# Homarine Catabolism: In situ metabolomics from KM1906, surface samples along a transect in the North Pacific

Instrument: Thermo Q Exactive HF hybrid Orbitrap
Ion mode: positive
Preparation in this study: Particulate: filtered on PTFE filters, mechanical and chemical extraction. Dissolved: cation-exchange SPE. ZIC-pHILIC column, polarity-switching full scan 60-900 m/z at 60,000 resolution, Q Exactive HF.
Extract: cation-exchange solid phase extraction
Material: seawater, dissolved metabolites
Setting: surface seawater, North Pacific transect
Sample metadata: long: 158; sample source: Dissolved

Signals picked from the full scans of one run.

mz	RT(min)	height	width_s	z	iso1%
200.071	4.25	2.7e4	30	-	-
151.112	4.25	1.8e4	60	-	-
196.091	4.27	2.4e4	40	-	-
135.055	4.28	1.7e4	24	-	-
127.112	4.28	1.7e4	33	-	-
121.101	4.28	1.5e4	8	-	-
350.326	4.30	1.9e4	17	-	-
128.143	4.30	1.8e4	69	-	-
184.108	4.30	1.7e4	8	-	-
122.071	4.30	1.6e4	20	-	-
102.067	4.30	1.5e4	16	-	-
109.065	4.30	1.5e4	17	-	-
143.054	4.32	5.2e4	22	-	-
420.332	4.32	4.3e4	123	-	-
105.045	4.32	4.1e4	55	-	-
112.051	4.32	4.0e4	36	-	-
112.040	4.32	3.0e4	29	-	-
186.185	4.32	2.7e4	148	-	-
258.170	4.32	2.4e4	21	-	-
150.128	4.32	1.5e4	11	-	-
399.346	4.32	1.5e4	10	-	-
235.108	4.33	2.4e4	37	-	-
208.934	4.33	1.9e4	35	-	-
134.096	4.33	1.8e4	8	-	-
143.107	4.33	1.7e4	58	-	-
106.065	4.35	1.8e4	11	-	-
230.175	4.35	1.5e4	28	-	-
182.117	4.35	1.5e4	13	-	-
71.069	4.36	2.1e4	92	-	-
97.051	4.36	1.7e4	10	-	-
126.128	4.39	1.6e4	8	-	-
493.327	4.41	2.3e4	107	-	-
340.348	4.41	1.6e4	27	-	-
399.394	4.41	1.4e4	15	-	-
199.049	4.42	2.4e4	30	-	-
371.327	4.42	1.9e4	14	-	-
482.405	4.42	1.7e4	70	-	-
316.188	4.44	1.7e4	13	-	-
184.038	4.44	1.5e4	8	-	-
268.154	4.44	1.5e4	15	-	-
150.055	4.46	2.2e4	41	-	-
200.968	4.46	1.7e4	14	-	-
214.984	4.46	1.7e4	26	-	-
405.135	4.47	3.5e4	18	-	-
278.903	4.47	2.7e4	40	-	-
140.071	4.47	2.4e4	34	-	-
399.891	4.47	1.6e4	21	-	-
264.159	4.49	2.0e4	53	-	-
160.133	4.49	1.9e4	61	-	-
356.279	4.49	1.7e4	8	-	-
148.034	4.49	1.6e4	9	-	-
367.332	4.49	1.6e4	13	-	-
184.133	4.49	1.6e4	14	-	-
109.065	4.49	1.5e4	20	-	-
250.051	4.50	3.1e4	25	-	-
71.050	4.50	1.7e4	12	-	-
447.347	4.50	1.5e4	6	-	-
416.373	4.52	1.5e4	23	-	-
133.063	4.52	1.5e4	7	-	-
104.037	4.53	1.7e4	42	-	-
278.211	4.55	1.6e4	20	-	-
187.999	4.56	2.6e4	22	-	-
475.297	4.56	2.3e4	60	-	-
212.033	4.56	1.9e4	37	-	-
227.312	4.56	1.7e4	7	-	-
145.040	4.56	1.7e4	27	-	-
356.880	4.58	1.6e4	17	-	-
145.985	4.60	1.8e4	15	-	-
246.243	4.60	1.8e4	44	-	-
366.373	4.60	1.6e4	22	-	-
202.217	4.60	1.5e4	17	-	-
136.076	4.60	1.5e4	8	-	-
243.207	4.61	2.4e4	45	-	-
273.253	4.61	1.8e4	74	-	-
330.264	4.61	1.7e4	17	-	-
186.066	4.63	2.7e4	37	-	-
126.074	4.63	1.8e4	55	-	-
150.091	4.63	1.7e4	6	-	-
189.997	4.63	1.6e4	14	-	-
396.916	4.64	3.7e4	131	-	-
273.975	4.64	1.6e4	27	-	-
350.326	4.64	1.5e4	8	-	-
101.079	4.66	1.7e4	33	-	-
130.109	4.67	2.2e4	17	-	-
208.181	4.67	2.2e4	85	-	-
158.081	4.67	1.7e4	22	-	-
482.405	4.67	1.5e4	20	-	-
131.162	4.69	1.7e4	44	-	-
316.284	4.69	1.7e4	10	-	-
246.134	4.70	2.7e4	35	-	-
394.352	4.70	2.1e4	40	-	-
146.081	4.70	1.8e4	89	-	-
275.277	4.70	1.6e4	15	-	-
214.984	4.70	1.5e4	7	-	-
144.081	4.70	1.4e4	21	-	-
115.087	4.72	2.0e4	7	-	-
262.238	4.72	2.0e4	24	-	-
359.205	4.72	1.9e4	13	-	-
89.060	4.72	1.7e4	38	-	-
367.332	4.72	1.6e4	8	-	-
306.181	4.72	1.6e4	6	-	-
88.051	4.74	2.6e4	138	-	-
208.118	4.74	2.0e4	24	-	-
213.113	4.74	1.7e4	13	-	-
437.346	4.74	1.5e4	11	-	-
432.238	4.74	1.5e4	11	-	-
185.184	4.74	1.5e4	19	-	-
172.883	4.75	1.5e4	6	-	-
285.200	4.77	5.3e4	48	-	-
469.938	4.77	2.0e4	25	-	-
399.891	4.77	1.5e4	8	-	-
181.014	4.78	2.4e4	31	-	-
200.968	4.78	1.8e4	5	-	-
202.144	4.78	1.5e4	22	-	-
275.175	4.78	1.5e4	10	-	-
199.054	4.78	1.5e4	8	-	-
98.049	4.80	1.9e4	20	-	-
136.076	4.80	1.9e4	32	-	-
141.047	4.81	4.5e4	29	-	-
255.075	4.81	1.9e4	59	-	-
184.038	4.81	1.8e4	24	-	-
318.300	4.81	1.5e4	9	-	-
157.122	4.81	1.5e4	11	-	-
123.117	4.83	1.8e4	67	-	-
147.055	4.83	1.7e4	19	-	-
139.075	4.83	1.6e4	33	-	-
334.310	4.83	1.6e4	38	-	-
158.081	4.84	2.0e4	31	-	-
185.154	4.84	1.8e4	87	-	-
378.906	4.84	1.7e4	10	-	-
344.299	4.84	1.5e4	17	-	-
154.119	4.86	3.0e4	19	-	-
97.042	4.87	2.6e4	30	-	-
300.998	4.89	3.5e4	25	-	-
456.883	4.89	2.1e4	21	-	-
168.065	4.89	2.1e4	85	-	-
113.071	4.89	2.0e4	45	-	-
104.107	4.89	2.0e4	76	-	-
356.279	4.89	1.9e4	27	-	-
239.096	4.89	1.7e4	7	-	-
258.279	4.89	1.5e4	7	-	-
131.043	4.91	3.5e4	20	-	-
216.020	4.91	3.2e4	28	-	-
171.102	4.91	2.3e4	32	-	-
371.327	4.91	2.2e4	32	-	-
149.117	4.91	1.8e4	45	-	-
239.128	4.91	1.8e4	76	-	-
154.086	4.91	1.7e4	27	-	-
193.095	4.91	1.7e4	49	-	-
140.082	4.91	1.7e4	31	-	-
485.865	4.91	1.7e4	24	-	-
192.944	4.92	5.3e4	29	-	-
257.153	4.92	5.2e4	32	-	-
416.373	4.92	1.8e4	13	-	-
427.108	4.94	2.4e4	34	-	-
141.983	4.94	1.9e4	97	-	-
337.329	4.94	1.7e4	16	-	-
144.077	4.94	1.6e4	23	-	-
141.091	4.94	1.5e4	15	-	-
96.056	4.95	5.8e4	16	-	-
97.051	4.95	2.3e4	36	-	-
126.066	4.95	2.2e4	59	-	-
394.352	4.95	1.8e4	11	-	-
198.113	4.95	1.5e4	23	-	-
107.061	4.97	3.8e4	10	-	-
120.056	4.97	3.6e4	13	-	-
111.067	4.97	2.9e4	7	-	-
84.056	4.97	2.7e4	22	-	-
123.055	4.97	2.7e4	16	-	-
122.060	4.97	1.9e4	73	-	-
447.347	4.97	1.8e4	10	-	-
105.070	4.97	1.7e4	40	-	-
150.128	4.97	1.5e4	20	-	-
196.957	4.98	2.4e4	25	-	-
100.040	4.98	2.3e4	39	-	-
217.061	4.98	2.1e4	42	-	-
198.149	4.98	1.6e4	32	-	-
104.037	4.98	1.6e4	12	-	-
244.118	4.98	1.5e4	11	-	-
126.128	4.98	1.5e4	20	-	-
151.009	4.98	1.4e4	17	-	-
148.993	5.00	3.5e4	34	-	-
262.144	5.00	3.3e4	31	-	-
116.053	5.00	2.7e4	127	-	-
106.065	5.00	2.5e4	13	-	-
358.234	5.00	2.1e4	86	-	-
200.128	5.00	2.0e4	21	-	-
209.154	5.00	1.9e4	14	-	-
108.045	5.00	1.9e4	8	-	-
73.040	5.00	1.7e4	42	-	-
428.276	5.00	1.7e4	18	-	-
312.229	5.01	3.8e4	27	-	-
225.134	5.01	2.7e4	55	-	-
194.959	5.03	2.3e4	25	-	-
153.077	5.03	2.1e4	8	-	-
246.243	5.03	1.7e4	22	-	-
182.118	5.03	1.7e4	40	-	-
404.032	5.04	2.8e4	34	-	-
277.922	5.06	3.8e4	31	-	-
170.154	5.06	2.2e4	49	-	-
249.185	5.06	2.2e4	11	-	-
382.130	5.06	2.2e4	76	-	-
251.985	5.06	1.9e4	181	-	-
340.348	5.06	1.9e4	49	-	-
251.223	5.06	1.8e4	31	-	-
183.102	5.06	1.7e4	26	-	-
362.899	5.08	2.1e4	29	-	-
160.133	5.08	1.9e4	14	-	-
416.373	5.08	1.6e4	5	-	-
261.143	5.08	1.5e4	18	-	-
158.096	5.11	2.3e4	140	-	-
117.066	5.11	2.2e4	26	-	-
150.091	5.11	2.0e4	9	-	-
316.284	5.11	1.7e4	33	-	-
218.211	5.12	1.8e4	20	-	-
268.154	5.12	1.8e4	13	-	-
182.027	5.12	1.7e4	16	-	-
240.232	5.12	1.6e4	43	-	-
166.080	5.14	1.6e4	16	-	-
71.050	5.15	1.9e4	9	-	-
230.085	5.15	1.6e4	11	-	-
143.083	5.17	6.4e4	4	-	-
123.941	5.17	1.9e4	30	-	-
228.123	5.17	1.9e4	38	-	-
318.300	5.17	1.6e4	21	-	-
234.134	5.17	1.6e4	9	-	-
143.107	5.17	1.5e4	15	-	-
275.175	5.17	1.5e4	8	-	-
82.066	5.18	1.7e4	17	-	-
394.353	5.18	1.5e4	10	-	-
115.087	5.20	1.6e4	18	-	-
224.165	5.20	1.6e4	7	-	-
226.211	5.20	1.5e4	4	-	-
97.992	5.20	1.5e4	6	-	-
319.055	5.21	4.8e4	42	-	-
198.128	5.21	2.7e4	52	-	-
127.075	5.21	1.9e4	61	-	-
200.968	5.21	1.4e4	11	-	-
134.090	5.23	6.4e4	18	-	-
180.096	5.23	4.7e4	35	-	-
105.045	5.23	4.2e4	39	-	-
89.060	5.23	1.8e4	22	-	-
212.165	5.23	1.7e4	8	-	-
334.310	5.25	1.9e4	7	-	-
273.253	5.25	1.8e4	29	-	-
182.109	5.26	4.3e4	26	-	-
133.084	5.26	3.9e4	25	-	-
199.054	5.26	1.8e4	24	-	-
164.107	5.28	1.6e4	7	-	-
275.277	5.28	1.5e4	7	-	-
111.081	5.29	2.1e4	15	-	-
160.097	5.29	1.9e4	52	-	-
214.984	5.29	1.5e4	9	-	-
226.160	5.31	4.9e4	26	-	-
136.102	5.31	2.5e4	22	-	-
168.123	5.31	1.9e4	9	-	-
306.181	5.31	1.6e4	31	-	-
98.090	5.32	5.3e4	5	-	-
93.041	5.32	4.7e4	181	-	-
234.185	5.32	4.3e4	16	-	-
316.188	5.32	2.0e4	10	-	-
136.100	5.32	1.8e4	17	-	-
123.055	5.32	1.7e4	5	-	-
88.022	5.32	1.5e4	5	-	-
161.096	5.34	6.0e4	605	-	-
75.094	5.34	2.6e4	15	-	-
186.112	5.34	2.2e4	24	-	-
208.170	5.34	2.1e4	174	-	-
68.050	5.34	2.1e4	69	-	-
170.154	5.34	1.9e4	13	-	-
318.028	5.37	3.9e4	19	-	-
360.180	5.37	2.7e4	31	-	-
552.871	5.37	2.4e4	20	-	-
194.997	5.37	1.6e4	8	-	-
289.248	5.38	2.6e4	7	-	-
302.305	5.38	2.1e4	33	-	-
181.014	5.38	2.0e4	9	-	-
222.113	5.38	1.5e4	9	-	-
134.090	5.40	6.9e4	13	-	-
219.047	5.40	3.4e4	39	-	-
248.164	5.40	2.5e4	43	-	-
184.038	5.40	2.1e4	8	-	-
127.112	5.40	2.0e4	10	-	-
124.009	5.40	1.9e4	17	-	-
187.126	5.41	3.1e4	64	-	-
140.639	5.41	3.0e4	5	-	-
150.027	5.41	2.7e4	56	-	-
95.019	5.41	1.8e4	7	-	-
227.304	5.43	3.4e4	14	-	-
160.023	5.44	2.1e4	16	-	-
322.910	5.44	1.7e4	6	-	-
151.091	5.46	4.9e4	28	-	-
288.290	5.46	4.4e4	38	-	-
357.098	5.46	2.9e4	91	-	-
213.160	5.46	2.4e4	15	-	-
79.042	5.46	2.2e4	6	-	-
113.060	5.46	2.2e4	9	-	-
316.284	5.46	2.0e4	7	-	-
136.103	5.46	1.9e4	7	-	-
428.275	5.46	1.9e4	6	-	-
312.040	5.47	6.7e4	203	-	-
141.162	5.47	3.3e4	5	-	-
188.128	5.47	2.1e4	41	-	-
127.125	5.47	1.8e4	8	-	-
492.324	5.49	6.6e4	246	-	-
73.077	5.49	6.2e4	24	-	-
127.050	5.49	5.3e4	42	-	-
382.877	5.49	1.8e4	12	-	-
71.050	5.49	1.7e4	8	-	-
91.030	5.50	6.0e4	451	-	-
332.186	5.50	2.8e4	22	-	-
314.147	5.50	2.6e4	50	-	-
199.049	5.50	2.3e4	8	-	-
208.934	5.50	1.6e4	12	-	-
141.510	5.52	3.3e4	13	-	-
536.165	5.52	2.9e4	18	-	-
343.154	5.52	2.5e4	31	-	-
89.060	5.52	2.2e4	8	-	-
137.107	5.52	1.9e4	13	-	-
140.639	5.55	5.0e4	10	-	-
125.096	5.55	2.7e4	32	-	-
186.185	5.55	2.5e4	8	-	-
286.212	5.56	3.8e4	10	-	-
388.212	5.56	2.4e4	36	-	-
84.058	5.58	3.4e4	25	-	-
318.028	5.58	2.9e4	69	-	-
273.254	5.58	2.0e4	16	-	-
65.027	5.58	1.9e4	7	-	-
358.201	5.59	5.6e4	171	-	-
144.087	5.59	3.8e4	16	-	-
552.872	5.59	2.3e4	5	-	-
96.077	5.62	3.9e4	25	-	-
244.263	5.64	3.3e4	63	-	-
123.056	5.65	4.1e4	25	-	-
193.134	5.65	3.1e4	15	-	-
141.162	5.65	2.8e4	9	-	-
113.071	5.65	2.1e4	10	-	-
85.051	5.67	7.5e4	5	-	-
85.077	5.67	6.9e4	70	-	-
97.051	5.67	5.8e4	4	-	-
69.045	5.67	5.2e4	14	-	-
84.056	5.67	5.1e4	13	-	-
91.042	5.67	4.8e4	22	-	-
86.097	5.67	4.7e4	5	-	-
137.057	5.67	4.6e4	8	-	-
107.061	5.67	4.0e4	20	-	-
120.081	5.67	3.5e4	13	-	-
111.067	5.67	3.2e4	23	-	-
124.032	5.67	2.1e4	5	-	-
335.978	5.69	4.4e4	28	-	-
82.053	5.69	4.0e4	116	-	-
227.301	5.69	4.0e4	32	-	-
256.165	5.69	3.4e4	21	-	-
84.081	5.69	2.7e4	48	-	-
312.229	5.69	2.6e4	45	-	-
124.009	5.69	1.8e4	15	-	-
200.133	5.70	5.9e4	24	-	-
139.988	5.70	5.5e4	44	-	-
166.086	5.70	5.0e4	32	-	-
186.185	5.70	2.9e4	17	-	-
98.060	5.70	2.5e4	53	-	-
131.162	5.70	2.2e4	7	-	-
436.342	5.72	5.2e4	20	-	-
172.097	5.72	3.2e4	12	-	-
355.934	5.72	3.1e4	16	-	-
332.186	5.72	2.9e4	58	-	-
167.107	5.72	2.8e4	15	-	-
153.091	5.72	2.8e4	22	-	-
108.045	5.72	2.6e4	40	-	-
239.128	5.72	2.4e4	8	-	-
475.298	5.72	2.3e4	49	-	-
123.940	5.72	2.2e4	10	-	-
172.153	5.73	4.2e4	88	-	-
185.165	5.73	3.5e4	78	-	-
357.098	5.73	3.1e4	38	-	-
173.130	5.73	3.0e4	16	-	-
78.034	5.73	3.0e4	30	-	-
60.058	5.73	2.9e4	14	-	-
140.082	5.73	2.2e4	20	-	-
73.065	5.73	2.1e4	29	-	-
369.135	5.75	7.5e4	32	-	-
155.118	5.75	2.2e4	32	-	-
119.061	5.76	7.4e4	27	-	-
324.217	5.76	2.9e4	22	-	-
388.212	5.76	2.8e4	21	-	-
360.181	5.76	2.8e4	8	-	-
339.088	5.76	2.6e4	14	-	-
75.094	5.76	2.3e4	53	-	-
68.050	5.76	1.9e4	27	-	-
708.512	5.78	3.9e4	27	-	-
125.082	5.78	3.4e4	36	-	-
493.327	5.78	3.2e4	24	-	-
175.140	5.78	2.9e4	15	-	-
140.986	5.78	2.6e4	9	-	-
243.055	5.78	2.6e4	27	-	-
316.188	5.78	2.5e4	15	-	-
382.130	5.78	2.3e4	18	-	-
189.113	5.79	5.4e4	96	-	-
126.066	5.79	3.2e4	16	-	-
286.212	5.79	2.8e4	57	-	-
